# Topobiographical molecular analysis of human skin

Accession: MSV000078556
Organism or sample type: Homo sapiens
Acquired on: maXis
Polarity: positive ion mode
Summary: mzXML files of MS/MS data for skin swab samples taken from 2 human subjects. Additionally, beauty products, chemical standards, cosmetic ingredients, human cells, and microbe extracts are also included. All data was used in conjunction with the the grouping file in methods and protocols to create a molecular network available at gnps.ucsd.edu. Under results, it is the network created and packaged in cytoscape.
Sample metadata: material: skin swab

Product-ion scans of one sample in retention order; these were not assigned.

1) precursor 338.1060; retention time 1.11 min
[262.0678,70] / [277.9766,48] / [279.1978,44] / [283.0547,37] / [297.0242,39] / [303.2897,37] / [315.0478,41] / [338.1079,100]

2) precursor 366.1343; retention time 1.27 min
[110.0736,51] / [167.0676,49] / [183.0911,62] / [208.0692,64] / [243.1070,59] / [273.0497,54] / [279.1414,49] / [293.8905,51] / [303.0395,74] / [323.8655,100] / [361.8843,56]

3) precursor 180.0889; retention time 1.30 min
[91.0601,49] / [97.9679,40] / [109.0269,42] / [121.1000,47] / [135.0263,51] / [135.0564,53] / [138.0394,42] / [141.9579,100] / [143.1151,44] / [150.0096,47] / [150.0454,56] / [159.9673,87] / [165.0870,47]

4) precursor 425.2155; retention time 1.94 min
[119.0499,15] / [124.0477,9] / [139.0380,30] / [147.0449,9] / [165.0554,13] / [204.9919,9] / [223.0942,66] / [224.1070,10] / [225.1087,56] / [226.1101,18] / [227.0883,9] / [246.9964,10] / [291.0862,100] / [292.0903,29]

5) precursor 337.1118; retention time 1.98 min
[136.0539,87] / [217.9927,83] / [221.0503,83] / [224.0460,100] / [240.0529,100] / [253.8518,83] / [296.2057,100]

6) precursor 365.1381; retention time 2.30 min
[125.0568,5] / [165.0500,5] / [181.0682,5] / [183.0340,4] / [225.0529,6] / [243.0935,8] / [284.8839,4] / [308.0482,4] / [313.1041,4] / [329.9185,4] / [362.7582,6] / [363.1495,6] / [365.1349,100]

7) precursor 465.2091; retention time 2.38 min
[139.0407,12] / [193.0860,7] / [194.0929,8] / [205.0485,10] / [209.0761,9] / [211.0963,10] / [274.8394,7] / [279.1191,100] / [280.1260,17] / [285.1259,7] / [319.1166,8] / [380.8669,7] / [401.1075,8] / [415.0475,8]

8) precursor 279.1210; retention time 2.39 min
[105.0692,9] / [110.9764,7] / [123.0815,9] / [125.9633,7] / [135.0400,7] / [135.1232,8] / [140.9769,7] / [142.0981,8] / [149.0231,16] / [194.1152,9] / [198.0909,9] / [210.0986,8] / [277.1715,7] / [279.1209,100]

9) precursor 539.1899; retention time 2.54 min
[107.0841,6] / [163.0764,6] / [281.1396,10] / [337.1046,9] / [365.1360,8] / [366.1414,9] / [398.1269,7] / [433.6613,6] / [459.1272,6] / [498.4684,6] / [498.5031,8] / [499.0856,7] / [507.4848,6] / [539.1866,100]

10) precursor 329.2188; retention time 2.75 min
[105.0352,16] / [136.9529,8] / [147.1042,8] / [149.0597,51] / [158.0980,8] / [223.1362,8] / [250.1920,8] / [272.1369,8] / [275.2121,8] / [282.1120,8] / [290.0937,8] / [312.2224,8] / [327.0956,16] / [329.2176,100]

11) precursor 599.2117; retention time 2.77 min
[110.0317,7] / [181.0533,7] / [197.0764,9] / [205.0486,16] / [263.0889,10] / [283.1567,10] / [299.1503,7] / [300.1503,9] / [323.1484,11] / [337.1364,8] / [405.1942,8] / [435.1629,11] / [576.5945,7] / [599.2094,100]

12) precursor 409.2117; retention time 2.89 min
[111.0130,15] / [129.0237,10] / [131.0362,15] / [167.0542,9] / [175.0625,9] / [185.1128,8] / [193.0824,10] / [201.0802,10] / [219.0873,11] / [238.1068,9] / [247.0848,100] / [248.0892,17] / [265.0948,47] / [363.2075,19]

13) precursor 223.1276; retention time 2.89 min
[99.0443,6] / [107.0694,22] / [111.0120,10] / [119.0845,12] / [145.1191,7] / [160.0808,7] / [163.1323,100] / [164.1348,35] / [165.1385,7] / [181.1216,7] / [203.1056,8] / [214.1193,16] / [215.1166,7] / [223.1278,19]

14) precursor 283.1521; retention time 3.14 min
[112.0472,8] / [139.0758,6] / [151.1099,7] / [174.0690,8] / [181.1253,6] / [187.1078,6] / [219.1920,6] / [238.0640,7] / [243.2269,9] / [251.1192,10] / [253.0846,14] / [281.1395,11] / [281.1812,6] / [283.1506,100]

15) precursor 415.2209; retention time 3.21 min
[123.0505,9] / [145.0832,8] / [149.0566,12] / [152.0535,8] / [181.0522,9] / [205.1291,17] / [210.1129,8] / [230.0643,7] / [233.0782,100] / [234.0832,22] / [266.1484,8] / [312.1373,8] / [387.1385,11] / [413.2149,15]

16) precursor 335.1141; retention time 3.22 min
[105.0312,11] / [143.0001,10] / [145.0161,10] / [149.0604,11] / [160.9927,19] / [178.9991,13] / [185.1303,12] / [189.0818,10] / [203.9057,10] / [215.0284,19] / [230.0695,100] / [231.0701,10] / [267.0534,18] / [271.0425,10]

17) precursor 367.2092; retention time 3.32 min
[97.9295,9] / [168.0726,9] / [182.0916,9] / [190.0810,8] / [191.0719,8] / [202.0957,13] / [233.1203,8] / [251.1262,36] / [252.1264,14] / [288.1009,9] / [309.1626,26] / [365.1331,100] / [365.2159,10] / [367.2097,89]

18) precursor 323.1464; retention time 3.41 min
[139.0032,7] / [139.0759,7] / [165.0601,7] / [165.0933,8] / [202.0644,7] / [207.1149,7] / [215.0582,7] / [226.1128,7] / [229.0872,9] / [265.1017,7] / [280.1617,8] / [290.0715,7] / [321.1641,14] / [323.1454,100]

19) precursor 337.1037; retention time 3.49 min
[115.0491,7] / [137.0529,8] / [175.1092,7] / [181.0815,8] / [185.1195,6] / [195.0720,6] / [199.0631,7] / [252.0872,8] / [257.0675,6] / [265.1568,6] / [320.1902,10] / [335.1160,7] / [335.1835,21] / [337.1026,100]

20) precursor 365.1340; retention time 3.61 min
[107.0853,9] / [122.0381,6] / [122.1128,7] / [139.1075,6] / [166.0948,6] / [173.0605,6] / [178.0762,6] / [179.0805,6] / [183.1151,6] / [243.1018,6] / [251.0875,6] / [310.9021,6] / [363.2054,10] / [365.1346,100]

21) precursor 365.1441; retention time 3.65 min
[99.0463,88] / [107.0841,56] / [122.0688,54] / [167.0714,51] / [168.9966,54] / [175.1250,56] / [207.0978,54] / [217.1468,54] / [247.0806,61] / [267.1581,100] / [291.2003,54] / [294.3437,54] / [330.2616,51] / [363.1857,54]

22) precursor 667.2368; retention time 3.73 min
[133.0971,11] / [152.1013,9] / [162.9038,11] / [166.0809,9] / [167.0682,12] / [181.0914,9] / [273.1447,13] / [347.8027,11] / [351.1776,13] / [401.2431,9] / [558.5251,11] / [640.7203,11] / [664.0434,9] / [667.2355,100]

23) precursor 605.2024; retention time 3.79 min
[145.0616,8] / [147.1186,8] / [186.0593,9] / [304.6898,8] / [311.1510,8] / [355.1978,9] / [366.1436,8] / [388.1556,8] / [397.2426,8] / [404.0316,9] / [436.0326,8] / [454.9403,9] / [496.2468,8] / [605.1979,100]

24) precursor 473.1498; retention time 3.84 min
[160.9895,25] / [178.9988,21] / [197.0095,20] / [208.9761,7] / [215.0224,23] / [216.0244,10] / [233.0473,8] / [245.1373,9] / [279.0530,42] / [287.1496,8] / [288.1311,8] / [297.0637,100] / [298.0630,15] / [315.0657,12]

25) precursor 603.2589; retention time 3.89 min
[105.0721,10] / [210.1217,10] / [221.1538,9] / [261.1078,11] / [293.1750,13] / [362.1186,10] / [365.1367,100] / [366.1398,16] / [367.1421,14] / [380.4135,9] / [383.4325,11] / [470.2834,14] / [508.1655,11] / [581.6281,9]

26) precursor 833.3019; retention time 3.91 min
[175.0348,18] / [205.0473,18] / [218.0580,15] / [220.1424,15] / [263.1824,16] / [355.1191,12] / [438.1242,14] / [492.5290,11] / [566.2035,12] / [584.1716,12] / [823.4625,12] / [823.7421,12] / [831.2812,46] / [833.3011,100]

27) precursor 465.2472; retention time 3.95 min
[103.0532,7] / [107.0861,8] / [147.0487,7] / [147.1041,7] / [187.1144,8] / [227.1246,92] / [228.1266,9] / [261.1072,100] / [290.0952,7] / [309.1652,10] / [348.1845,7] / [351.1774,7] / [441.2375,10] / [465.2518,16]

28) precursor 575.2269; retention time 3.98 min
[171.1017,7] / [209.1629,7] / [210.0610,7] / [261.1095,36] / [262.1091,17] / [265.1179,7] / [335.2384,7] / [337.1037,100] / [337.1585,10] / [338.1100,25] / [339.1052,11] / [339.1574,13] / [367.2058,8] / [421.1570,8]

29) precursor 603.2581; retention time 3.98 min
[145.1023,8] / [179.0724,9] / [227.1382,8] / [261.1089,34] / [262.1108,12] / [297.9326,8] / [357.2429,8] / [365.1352,100] / [366.1404,25] / [367.1362,11] / [387.1473,18] / [402.4346,11] / [433.1752,13] / [434.1801,11]

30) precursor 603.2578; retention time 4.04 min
[95.0547,8] / [215.0902,8] / [221.1329,7] / [228.0422,7] / [253.0729,7] / [261.1117,35] / [273.1905,8] / [365.1346,100] / [366.1357,17] / [366.1929,11] / [367.1474,10] / [452.2936,8] / [489.2823,8] / [592.6789,8]
